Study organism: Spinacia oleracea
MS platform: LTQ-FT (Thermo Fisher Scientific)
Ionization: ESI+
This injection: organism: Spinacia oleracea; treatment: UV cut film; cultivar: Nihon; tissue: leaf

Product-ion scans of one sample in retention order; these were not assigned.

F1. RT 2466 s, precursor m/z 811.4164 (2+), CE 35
736.953; 999
680.098; 831
736.250; 534
666.089; 320
1164.424; 267
722.608; 243
788.092; 212
1165.436; 205
680.983; 139
1221.411; 129
1222.445; 129
793.161; 107
1065.373; 101
728.108; 92
793.956; 75
1066.395; 73
994.360; 59
666.920; 54
788.821; 52
1166.442; 51
995.356; 47
723.571; 45

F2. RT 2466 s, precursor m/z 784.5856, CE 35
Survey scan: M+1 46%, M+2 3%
724.196; 999
502.443; 605
642.175; 584
520.386; 411
522.351; 323
643.302; 273
319.198; 246
504.004; 241
518.271; 177
686.554; 167
567.430; 154
600.465; 142
607.482; 71
505.147; 67
448.221; 65
751.176; 64
444.923; 64
612.423; 57
386.975; 56
672.174; 39
724.846; 31
467.323; 28

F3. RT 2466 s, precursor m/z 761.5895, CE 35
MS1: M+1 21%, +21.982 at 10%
687.366; 999
505.405; 940
504.374; 915
524.811; 707
496.286; 672
497.478; 637
735.290; 409
663.040; 264
577.390; 259
507.500; 256
476.298; 215
284.136; 200
506.126; 182
289.288; 151
523.513; 151
472.460; 102
743.454; 95
251.148; 89
263.117; 87
478.246; 86

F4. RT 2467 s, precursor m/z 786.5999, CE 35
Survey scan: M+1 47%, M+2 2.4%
504.396; 999
522.164; 220
505.324; 150
503.435; 124
502.001; 70
601.212; 45
522.775; 41
371.296; 37
393.482; 36
603.384; 32
476.040; 30
619.681; 25
767.332; 25
624.432; 19

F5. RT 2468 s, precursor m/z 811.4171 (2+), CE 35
736.956; 999
680.501; 645
736.205; 521
679.749; 366
666.113; 261
1165.469; 232
1164.429; 201
788.128; 191
722.973; 148
727.957; 133
1221.501; 120
1222.503; 113
793.268; 109
1065.389; 104
1066.425; 87
722.363; 87
994.313; 72
1166.608; 65
666.979; 64
788.992; 60
794.131; 56
308.123; 48

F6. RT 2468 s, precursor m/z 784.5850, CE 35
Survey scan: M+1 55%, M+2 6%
724.382; 999
502.446; 935
504.402; 400
642.685; 390
723.747; 327
522.573; 267
600.187; 263
643.588; 206
485.268; 164
725.501; 160
672.452; 127
721.577; 105
520.518; 101
622.354; 87
453.465; 83
601.716; 76
368.220; 68
611.392; 65
240.752; 54
608.282; 50
442.157; 43
390.085; 39

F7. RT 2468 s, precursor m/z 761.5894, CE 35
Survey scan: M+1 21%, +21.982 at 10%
504.226; 999
478.372; 937
496.540; 778
725.439; 580
476.384; 502
577.527; 466
477.328; 451
505.117; 448
578.473; 372
524.496; 357
734.244; 311
507.236; 294
479.482; 229
495.063; 194
455.234; 179
423.433; 157
439.377; 120
620.173; 108
522.438; 85
329.274; 70

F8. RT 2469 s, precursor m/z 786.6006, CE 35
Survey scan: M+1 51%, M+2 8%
522.234; 999
504.406; 939
644.982; 318
768.161; 175
503.007; 151
596.395; 140
502.339; 135
418.977; 123
769.059; 116
598.411; 109
603.557; 96
553.753; 94
601.549; 94
679.284; 82
448.182; 73
523.358; 69
655.890; 69
290.978; 57
556.888; 54
443.379; 50
505.423; 47
604.920; 44

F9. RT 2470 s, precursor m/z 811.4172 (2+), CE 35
736.562; 999
680.038; 715
737.412; 223
1164.416; 208
1165.413; 173
788.064; 170
665.782; 156
666.475; 155
680.927; 148
722.899; 111
1221.540; 104
722.280; 102
1222.562; 95
793.094; 93
1065.384; 85
1066.413; 73
994.412; 54
1166.471; 52
727.654; 51
794.003; 45
728.467; 38
788.988; 33

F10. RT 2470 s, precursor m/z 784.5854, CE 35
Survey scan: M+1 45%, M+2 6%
502.367; 999
520.137; 854
504.220; 745
601.700; 703
522.444; 560
725.248; 468
642.492; 431
738.361; 317
724.555; 288
643.347; 193
332.838; 177
349.833; 163
571.672; 140
601.094; 115
599.377; 107
578.455; 84
389.208; 83
523.461; 61
305.145; 60

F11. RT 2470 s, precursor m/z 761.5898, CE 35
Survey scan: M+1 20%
504.165; 999
505.208; 910
525.241; 736
507.215; 732
478.198; 716
496.481; 501
455.427; 376
497.249; 352
663.226; 347
609.392; 281
577.169; 242
381.378; 236
524.060; 206
300.277; 199
614.659; 186
420.885; 186
479.343; 156
570.492; 148
743.263; 147
620.528; 137
604.308; 110
523.457; 110

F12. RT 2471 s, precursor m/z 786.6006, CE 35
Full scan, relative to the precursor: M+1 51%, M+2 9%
504.364; 999
522.298; 280
505.152; 172
553.683; 137
694.662; 90
529.213; 89
560.652; 84
602.614; 84
367.439; 73
375.982; 49
603.677; 40
608.183; 31
502.613; 24

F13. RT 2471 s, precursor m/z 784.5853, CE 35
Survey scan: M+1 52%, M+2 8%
504.308; 999
724.426; 697
502.450; 632
520.371; 497
522.388; 460
642.392; 440
601.444; 404
643.272; 343
387.697; 183
442.838; 175
501.806; 173
579.625; 168
505.408; 163
446.517; 130
523.769; 120
241.100; 116
685.385; 111
509.299; 110
671.270; 101
475.358; 100
717.070; 96
747.522; 91

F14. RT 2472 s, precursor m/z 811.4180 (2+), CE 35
736.922; 999
680.080; 829
736.302; 601
665.999; 343
788.135; 268
722.692; 234
1164.419; 225
1165.465; 197
1222.459; 141
680.991; 137
1221.479; 119
793.167; 111
1065.416; 104
728.063; 102
1066.534; 98
666.828; 92
1166.565; 68
994.351; 67
794.171; 64
789.018; 56
1223.534; 55
723.547; 54

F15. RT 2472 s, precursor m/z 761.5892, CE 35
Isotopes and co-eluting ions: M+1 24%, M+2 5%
505.370; 999
496.232; 405
479.532; 330
619.670; 327
497.391; 311
731.614; 227
467.477; 214
504.331; 199
701.379; 163
663.719; 150
703.985; 127
525.456; 127
327.342; 90
663.079; 86
476.469; 81
281.247; 69
620.336; 68
576.541; 68
507.493; 64
478.089; 63

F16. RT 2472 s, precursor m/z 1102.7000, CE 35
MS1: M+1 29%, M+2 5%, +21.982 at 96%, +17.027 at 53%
666.253; 999
665.246; 953
1084.630; 352
648.268; 319
485.299; 284
647.153; 276
1044.374; 240
486.186; 175
1083.690; 151
607.286; 122
892.302; 113
339.169; 94
1043.357; 78
608.260; 78
598.175; 65
893.326; 59
487.112; 59
633.274; 56
891.243; 48
391.359; 48
989.462; 46
971.549; 45

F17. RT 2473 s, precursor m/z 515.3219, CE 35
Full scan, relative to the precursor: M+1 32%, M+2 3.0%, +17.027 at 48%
443.420; 999
403.123; 957
497.461; 505
487.069; 463
319.341; 423
419.018; 422
276.107; 360
295.091; 232
317.005; 232
338.961; 188
353.421; 147

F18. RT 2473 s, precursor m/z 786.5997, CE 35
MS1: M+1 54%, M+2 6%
504.264; 999
522.170; 416
503.493; 390
522.956; 329
603.529; 202
698.512; 150
505.214; 118
520.304; 107
352.357; 104
624.218; 97
448.380; 76
767.321; 70
502.439; 70
657.488; 56
601.894; 48
540.223; 41
521.393; 38

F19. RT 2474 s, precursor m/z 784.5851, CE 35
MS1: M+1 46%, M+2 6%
520.263; 999
504.349; 914
502.311; 899
642.391; 602
643.563; 551
526.026; 541
445.494; 429
723.612; 403
601.382; 247
522.477; 247
558.154; 176
526.732; 171
505.466; 159
724.276; 145
506.119; 132
483.535; 132
561.498; 121
319.377; 104
579.095; 99
725.322; 99
597.445; 93
740.971; 93

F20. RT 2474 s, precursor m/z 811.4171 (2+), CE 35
736.555; 999
680.065; 659
737.410; 240
666.077; 222
680.891; 177
1165.445; 171
1164.442; 158
723.028; 146
788.126; 130
1222.438; 103
1065.342; 83
1221.421; 82
793.876; 70
1066.399; 60
727.817; 54
793.031; 53
666.974; 53
1166.548; 48
722.260; 44
788.993; 39
658.076; 39
994.456; 34

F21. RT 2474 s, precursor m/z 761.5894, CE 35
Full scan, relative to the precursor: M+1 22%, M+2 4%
496.320; 999
479.430; 993
497.392; 883
576.392; 840
478.386; 822
504.953; 640
620.532; 556
506.040; 552
638.780; 503
614.161; 455
416.183; 288
552.060; 276
578.811; 251
417.497; 219
447.982; 215
337.393; 215
418.118; 190
589.452; 155
583.433; 148
477.305; 118

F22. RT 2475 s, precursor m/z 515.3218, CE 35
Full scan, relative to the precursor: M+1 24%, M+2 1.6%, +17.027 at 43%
497.199; 999
289.124; 379
337.156; 370
455.702; 266
437.112; 265
353.340; 230
354.163; 224
423.151; 215
155.952; 214
431.386; 206
439.298; 163
230.165; 128

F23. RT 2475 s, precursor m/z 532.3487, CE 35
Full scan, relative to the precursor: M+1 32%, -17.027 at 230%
353.330; 999
405.229; 931
497.048; 859
369.312; 731
523.498; 686
387.764; 583
514.425; 408
447.240; 380
311.313; 313
261.163; 287
460.659; 279
423.216; 235
479.238; 202
276.291; 160
243.220; 159
504.357; 152
505.488; 109
473.463; 100

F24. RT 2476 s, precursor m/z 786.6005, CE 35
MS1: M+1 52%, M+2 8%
522.216; 999
504.252; 991
603.462; 227
505.369; 185
645.670; 145
644.208; 103
601.477; 94
767.208; 82
602.318; 49
314.945; 45

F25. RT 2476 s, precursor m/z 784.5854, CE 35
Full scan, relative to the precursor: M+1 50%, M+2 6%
502.391; 999
526.761; 859
520.381; 550
504.307; 449
642.446; 385
724.343; 321
643.618; 294
506.729; 285
522.462; 268
445.734; 181
622.084; 173
604.254; 137
600.249; 131
486.268; 131
458.448; 131
609.349; 115
766.022; 115
702.357; 104
685.188; 103
701.197; 103
601.132; 87
348.371; 54

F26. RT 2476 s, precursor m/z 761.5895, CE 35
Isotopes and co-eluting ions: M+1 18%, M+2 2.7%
497.052; 999
478.699; 685
663.501; 635
477.341; 566
456.210; 530
591.439; 423
507.439; 414
619.732; 410
451.418; 403
504.301; 402
476.480; 311
385.308; 273
565.152; 256
386.921; 217
347.142; 195
743.862; 195
525.236; 176
311.037; 156
682.172; 136
620.565; 117
506.146; 77

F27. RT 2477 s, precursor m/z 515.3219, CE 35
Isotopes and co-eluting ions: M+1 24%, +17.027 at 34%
442.942; 999
455.277; 751
387.463; 376
444.460; 373
479.232; 318
497.518; 280
224.959; 241
417.378; 204

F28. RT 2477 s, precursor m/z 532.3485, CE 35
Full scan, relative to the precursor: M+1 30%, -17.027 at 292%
447.234; 999
353.307; 778
405.252; 580
369.217; 554
446.334; 539
302.038; 403
496.546; 392
517.057; 383
315.132; 353
313.775; 340
433.255; 290
474.369; 277
387.029; 264
460.451; 226
419.322; 214
505.130; 187
479.280; 175
351.047; 137

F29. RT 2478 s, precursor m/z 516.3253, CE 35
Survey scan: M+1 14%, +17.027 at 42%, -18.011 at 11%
480.482; 999
498.413; 936
371.319; 492
293.311; 395
423.235; 357
396.140; 338
461.227; 281
403.176; 249
423.969; 243
354.297; 223

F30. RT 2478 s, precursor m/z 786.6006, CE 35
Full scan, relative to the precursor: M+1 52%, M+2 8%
504.197; 999
522.274; 935
505.099; 637
503.417; 544
528.834; 525
394.234; 435
601.982; 371
603.383; 310
624.228; 297
371.131; 245
